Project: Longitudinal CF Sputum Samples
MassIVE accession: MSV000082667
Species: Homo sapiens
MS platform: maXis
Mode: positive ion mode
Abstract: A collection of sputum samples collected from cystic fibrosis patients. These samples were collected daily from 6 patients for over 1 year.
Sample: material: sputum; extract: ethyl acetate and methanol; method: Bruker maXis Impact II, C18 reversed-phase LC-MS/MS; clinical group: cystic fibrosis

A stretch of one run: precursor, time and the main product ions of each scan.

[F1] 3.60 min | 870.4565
{"mz_values": [270.1032, 285.1515, 370.1750, 398.1636, 399.1702, 479.2301, 497.2383, 512.2591, 611.3028, 622.2823, 628.3337, 629.3285, 630.3296, 640.3002, 721.3474, 722.3497, 739.3604, 740.3625, 852.4486, 853.4345, 866.4246, 870.4553], "intensity_values": [98, 89, 99, 459, 176, 95, 284, 79, 129, 121, 879, 344, 77, 262, 248, 125, 452, 122, 86, 99, 78, 999]}

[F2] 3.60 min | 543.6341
{"mz_values": [86.1029, 120.0808, 121.0860, 129.1042, 136.0777, 186.1281, 199.1807, 201.1270, 219.1363, 229.1554, 249.1242, 263.1422, 267.1342, 277.1187, 378.1729, 386.1723, 404.2546, 503.9545, 504.2884, 517.3379, 525.2282, 543.6397], "intensity_values": [236, 445, 216, 580, 203, 329, 281, 218, 298, 662, 872, 295, 691, 492, 216, 342, 211, 178, 286, 241, 241, 999]}

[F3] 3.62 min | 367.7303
{"mz_values": [86.0998, 110.0743, 120.0827, 132.1000, 136.0732, 157.1361, 162.1032, 166.0637, 167.0659, 173.1306, 181.1081, 207.1246, 209.1012, 219.0859, 235.1189, 236.1214, 249.1673, 288.1420, 304.1731, 306.1574, 307.1519, 322.1785], "intensity_values": [207, 342, 57, 59, 51, 211, 107, 208, 61, 64, 117, 327, 208, 62, 999, 227, 54, 68, 110, 388, 63, 77]}

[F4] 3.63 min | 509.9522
{"mz_values": [86.0995, 104.0551, 120.0820, 129.1029, 166.0848, 197.1615, 201.1250, 204.1017, 213.1565, 215.1378, 229.1209, 229.1580, 230.0739, 230.1593, 231.0623, 231.0975, 243.1398, 255.1713, 260.2025, 279.1716, 343.1614, 509.9486], "intensity_values": [162, 148, 402, 999, 193, 169, 224, 150, 226, 267, 179, 301, 229, 198, 181, 220, 185, 149, 173, 377, 153, 517]}

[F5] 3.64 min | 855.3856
{"mz_values": [187.1086, 211.1413, 350.1351, 368.1438, 503.2398, 531.2095, 532.2017, 642.3285, 643.2913, 726.2864, 736.3271, 736.8398, 737.3511, 741.3410, 742.3650, 756.4281, 764.8577, 765.3409, 765.8502, 851.6008, 852.4396, 855.3839], "intensity_values": [172, 92, 132, 252, 94, 224, 100, 92, 87, 91, 135, 151, 91, 479, 87, 85, 125, 141, 161, 85, 92, 999]}

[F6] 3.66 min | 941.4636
{"mz_values": [204.0901, 211.1461, 298.1701, 411.2578, 458.2666, 475.2522, 503.2491, 504.2514, 560.2778, 574.3236, 702.5361, 703.3620, 723.3458, 741.3435, 742.3472, 743.3564, 760.3958, 761.3853, 819.8279, 828.8457, 939.0342, 941.4572], "intensity_values": [101, 109, 137, 116, 107, 99, 181, 140, 89, 122, 98, 119, 102, 999, 340, 159, 109, 86, 90, 85, 127, 687]}

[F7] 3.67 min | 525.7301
{"mz_values": [129.1036, 130.0659, 132.0853, 136.0788, 142.0623, 159.0924, 169.0747, 187.1115, 199.0891, 201.1260, 225.0653, 240.1325, 245.0738, 256.1048, 260.1965, 261.0866, 273.1333, 274.1283, 284.1039, 301.1302, 371.2269, 525.7297], "intensity_values": [537, 367, 159, 171, 155, 429, 145, 248, 242, 200, 147, 238, 166, 155, 280, 174, 999, 127, 160, 128, 123, 192]}

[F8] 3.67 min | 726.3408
{"mz_values": [129.1049, 166.0584, 185.1660, 203.1333, 213.1602, 294.1732, 316.1303, 389.1755, 515.2338, 595.2850, 613.3551, 653.3080, 660.3087, 687.3110, 717.3235, 717.8336, 717.8934, 723.3186, 723.7034, 724.0159, 724.3668, 726.3387], "intensity_values": [95, 48, 39, 35, 44, 53, 39, 44, 65, 47, 35, 64, 39, 36, 49, 49, 34, 36, 49, 34, 98, 999]}

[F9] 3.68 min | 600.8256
{"mz_values": [120.0830, 182.0820, 215.1402, 229.1189, 243.1289, 286.1742, 287.1838, 297.1892, 300.1659, 325.1868, 441.7629, 442.2511, 444.2597, 465.2410, 472.2576, 508.7699, 515.3017, 515.7935, 542.3205, 552.2896, 598.2147, 598.7903], "intensity_values": [134, 106, 206, 111, 103, 999, 201, 132, 107, 167, 210, 113, 165, 100, 104, 127, 196, 159, 101, 99, 102, 103]}

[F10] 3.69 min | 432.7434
{"mz_values": [120.0838, 129.1045, 131.0828, 157.0617, 166.0906, 175.0723, 188.0720, 201.1292, 203.0683, 216.1243, 226.1220, 242.1875, 243.1904, 256.1620, 260.0916, 284.1064, 295.1304, 313.1498, 323.2422, 331.1656, 359.1553, 393.2445], "intensity_values": [431, 999, 175, 599, 127, 325, 249, 147, 340, 140, 153, 473, 157, 160, 250, 121, 128, 206, 114, 149, 167, 381]}

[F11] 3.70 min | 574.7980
{"mz_values": [86.0993, 120.0834, 132.1020, 159.0935, 166.0885, 185.1295, 201.1245, 229.1166, 279.1685, 336.1404, 363.6942, 370.1693, 406.7402, 420.7341, 421.7097, 443.2560, 492.7577, 502.7766, 503.2745, 503.7731, 565.8046, 574.7983], "intensity_values": [315, 400, 211, 298, 365, 210, 240, 169, 229, 190, 301, 273, 349, 305, 170, 207, 314, 999, 392, 184, 173, 205]}

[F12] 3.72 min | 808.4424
{"mz_values": [118.0865, 201.1226, 215.1397, 229.1653, 270.1790, 355.1579, 400.2242, 518.2208, 536.2588, 597.5089, 666.2610, 667.6274, 680.3650, 685.0093, 725.3636, 747.0768, 793.4356, 805.3815, 805.8947, 806.3564, 806.4089, 808.4426], "intensity_values": [45, 49, 102, 39, 39, 39, 44, 46, 39, 41, 47, 40, 76, 39, 60, 39, 45, 52, 52, 51, 73, 999]}

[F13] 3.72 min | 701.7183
{"mz_values": [86.0957, 187.0900, 189.0814, 239.1631, 294.1412, 326.1646, 360.1499, 384.2237, 422.2412, 474.2375, 490.2624, 507.2677, 537.2775, 572.1957, 572.2888, 656.4705, 686.8774, 689.9152, 696.0512, 698.3257, 698.7103, 701.7144], "intensity_values": [148, 165, 148, 102, 147, 110, 132, 111, 109, 131, 126, 105, 111, 105, 110, 123, 142, 119, 195, 125, 141, 999]}

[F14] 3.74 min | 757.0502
{"mz_values": [185.1650, 187.1113, 213.1625, 215.1431, 229.1577, 244.1242, 279.1371, 288.1552, 558.7920, 575.8109, 643.8483, 686.3346, 686.6622, 712.2885, 750.7211, 751.0460, 751.3829, 751.7234, 753.8632, 755.0516, 755.3853, 757.0498], "intensity_values": [999, 240, 694, 200, 148, 128, 295, 161, 129, 131, 136, 286, 145, 123, 233, 233, 335, 140, 148, 173, 325, 796]}

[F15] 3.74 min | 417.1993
{"mz_values": [86.1022, 104.0565, 110.0742, 120.0830, 127.0877, 155.0940, 157.1367, 167.0880, 185.1236, 231.1168, 234.1333, 252.1474, 263.1387, 278.1232, 295.1553, 363.1424, 381.1908, 389.1568, 406.1796, 407.1687, 408.1818, 409.1588], "intensity_values": [136, 205, 999, 555, 127, 236, 138, 148, 148, 143, 133, 221, 955, 528, 304, 141, 243, 723, 245, 505, 157, 126]}

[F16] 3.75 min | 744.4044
{"mz_values": [116.1084, 233.1472, 244.1301, 279.1333, 310.2149, 355.1651, 425.2388, 426.2404, 524.3076, 525.3052, 528.3387, 541.2667, 557.8017, 591.4193, 675.1054, 704.3004, 711.7253, 727.2905, 741.3286, 742.3278, 742.4236, 744.4095], "intensity_values": [246, 245, 961, 310, 361, 210, 384, 190, 626, 638, 583, 222, 186, 515, 233, 186, 268, 186, 287, 334, 366, 999]}

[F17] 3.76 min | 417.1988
{"mz_values": [110.0744, 120.0840, 129.1047, 155.0941, 170.0613, 188.0674, 195.0803, 221.1425, 250.1382, 252.1419, 253.1653, 263.1381, 264.1448, 272.1416, 278.1253, 279.1312, 287.1348, 295.1524, 389.1549, 406.1790, 407.1663, 408.1732], "intensity_values": [726, 538, 229, 300, 145, 168, 141, 193, 153, 654, 165, 792, 229, 150, 539, 219, 277, 463, 714, 263, 999, 158]}

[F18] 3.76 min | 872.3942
{"mz_values": [215.1009, 231.1703, 397.2388, 415.2599, 426.1963, 502.2780, 504.3088, 555.2317, 670.2600, 760.3740, 769.3317, 770.3470, 789.8320, 792.8514, 797.8467, 798.3511, 798.8518, 806.8434, 869.1201, 869.8626, 870.4600, 872.3829], "intensity_values": [131, 348, 136, 346, 228, 274, 131, 269, 196, 128, 399, 215, 215, 121, 275, 370, 246, 123, 164, 118, 142, 999]}

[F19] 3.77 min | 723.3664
{"mz_values": [129.1057, 185.1654, 186.1661, 213.1601, 214.1650, 229.1584, 244.1285, 300.1930, 429.1973, 515.2811, 629.3324, 629.8413, 646.3238, 652.6526, 710.8672, 711.3729, 711.8726, 717.0262, 717.3623, 717.6976, 718.0327, 723.3616], "intensity_values": [252, 999, 148, 832, 158, 144, 113, 123, 99, 83, 175, 78, 109, 78, 77, 120, 81, 221, 175, 112, 126, 681]}

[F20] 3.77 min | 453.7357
{"mz_values": [86.1006, 120.0821, 173.1294, 174.1328, 185.0560, 185.0983, 202.0845, 229.1190, 229.1575, 230.0758, 254.1602, 271.1837, 273.1402, 277.1262, 288.2022, 293.1583, 302.1689, 325.1823, 352.7137, 384.1983, 401.2252, 451.2377], "intensity_values": [242, 133, 999, 193, 183, 180, 160, 113, 134, 213, 254, 119, 131, 138, 126, 149, 140, 127, 137, 152, 116, 176]}

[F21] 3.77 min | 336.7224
{"mz_values": [110.0722, 112.0925, 120.0841, 154.1004, 157.1089, 166.0901, 169.1096, 197.1020, 214.1320, 215.1258, 231.1548, 282.2012, 283.1906, 293.0895, 299.2202, 300.2194, 305.1866, 309.2137, 310.1982, 326.2260, 327.2148, 328.2189], "intensity_values": [80, 60, 52, 54, 57, 54, 320, 301, 204, 67, 124, 112, 119, 85, 999, 110, 55, 67, 70, 201, 350, 121]}

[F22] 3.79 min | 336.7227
{"mz_values": [86.1016, 107.0519, 120.0811, 143.1163, 157.1096, 166.0881, 169.1084, 169.1365, 180.0734, 197.1055, 200.0714, 206.0662, 214.1287, 215.1307, 282.1915, 283.1961, 299.2161, 300.2172, 311.2169, 326.2293, 327.2122, 328.2090], "intensity_values": [221, 76, 142, 99, 90, 73, 430, 78, 87, 111, 88, 101, 436, 82, 165, 97, 999, 152, 70, 185, 499, 76]}

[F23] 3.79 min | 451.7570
{"mz_values": [86.1002, 87.0578, 120.0834, 173.1291, 185.0990, 201.1214, 229.1557, 230.0788, 237.1335, 254.1617, 279.1645, 284.1564, 287.1339, 293.1584, 302.1745, 343.1875, 351.7009, 384.2060, 401.2309, 402.2315, 417.2608, 449.2348], "intensity_values": [50, 54, 174, 999, 54, 134, 122, 50, 64, 209, 104, 57, 65, 124, 75, 56, 205, 60, 105, 82, 54, 76]}

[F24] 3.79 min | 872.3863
{"mz_values": [120.0816, 159.1011, 399.2165, 415.2552, 486.2628, 503.2818, 627.3336, 643.2451, 649.2846, 756.3848, 769.3376, 769.5975, 777.9214, 785.3793, 797.8339, 798.3507, 836.0467, 856.3589, 869.3702, 870.3569, 870.4490, 872.3806], "intensity_values": [51, 48, 52, 129, 50, 58, 54, 53, 53, 54, 79, 51, 53, 51, 71, 48, 50, 51, 48, 55, 97, 999]}

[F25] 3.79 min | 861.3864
{"mz_values": [217.1151, 598.3529, 631.7923, 648.1401, 684.2490, 694.2941, 723.0508, 741.0759, 749.5227, 790.9133, 791.2298, 795.3601, 801.1759, 814.0447, 843.3822, 844.1244, 845.0643, 845.4452, 847.6015, 854.8692, 859.6272, 861.3838], "intensity_values": [33, 22, 24, 16, 17, 18, 22, 17, 19, 22, 18, 16, 20, 21, 17, 17, 19, 16, 17, 22, 20, 999]}

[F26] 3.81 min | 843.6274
{"mz_values": [259.0965, 263.1032, 388.0953, 473.1994, 501.1748, 501.3055, 502.1915, 561.2039, 572.2147, 573.2188, 629.8016, 643.2543, 644.2481, 758.3884, 774.3572, 775.3801, 840.4427, 841.4213, 841.6325, 841.8058, 842.0746, 843.6263], "intensity_values": [44, 39, 107, 57, 184, 62, 77, 39, 221, 110, 48, 251, 67, 53, 52, 51, 38, 77, 38, 51, 38, 999]}

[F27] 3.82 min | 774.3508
{"mz_values": [86.1008, 158.0461, 201.1223, 231.0614, 273.0703, 324.0892, 326.1701, 360.1043, 370.0896, 388.0969, 389.0978, 390.1040, 473.1862, 474.1904, 501.1817, 502.1864, 542.3147, 572.2171, 573.2197, 643.2558, 644.2609, 772.5010], "intensity_values": [84, 168, 73, 236, 199, 67, 162, 102, 129, 999, 189, 62, 281, 85, 809, 245, 75, 474, 167, 193, 69, 88]}

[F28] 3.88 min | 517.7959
{"mz_values": [84.0452, 102.0576, 120.0820, 121.0839, 129.1056, 132.1047, 155.0812, 173.1304, 187.1447, 201.0886, 201.1222, 205.0983, 207.1220, 235.1168, 243.1332, 277.1179, 279.1691, 300.1886, 313.2243, 341.2143, 361.2161, 499.3259], "intensity_values": [119, 208, 633, 146, 239, 137, 227, 857, 140, 999, 639, 108, 122, 112, 114, 253, 127, 113, 144, 123, 147, 211]}

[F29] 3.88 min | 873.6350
{"mz_values": [871.8813, 872.1308, 873.6444], "intensity_values": [355, 999, 53]}

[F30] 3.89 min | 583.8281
{"mz_values": [129.1044, 186.1213, 187.1446, 200.1066, 226.1165, 233.1468, 243.1377, 247.1147, 297.2065, 325.1847, 436.7936, 491.7339, 504.2666, 515.2332, 526.2960, 528.9764, 556.7816, 557.2836, 581.3311, 581.6673, 581.9990, 582.3240], "intensity_values": [369, 101, 93, 175, 255, 182, 141, 102, 93, 110, 111, 104, 94, 100, 130, 97, 239, 106, 999, 408, 770, 187]}
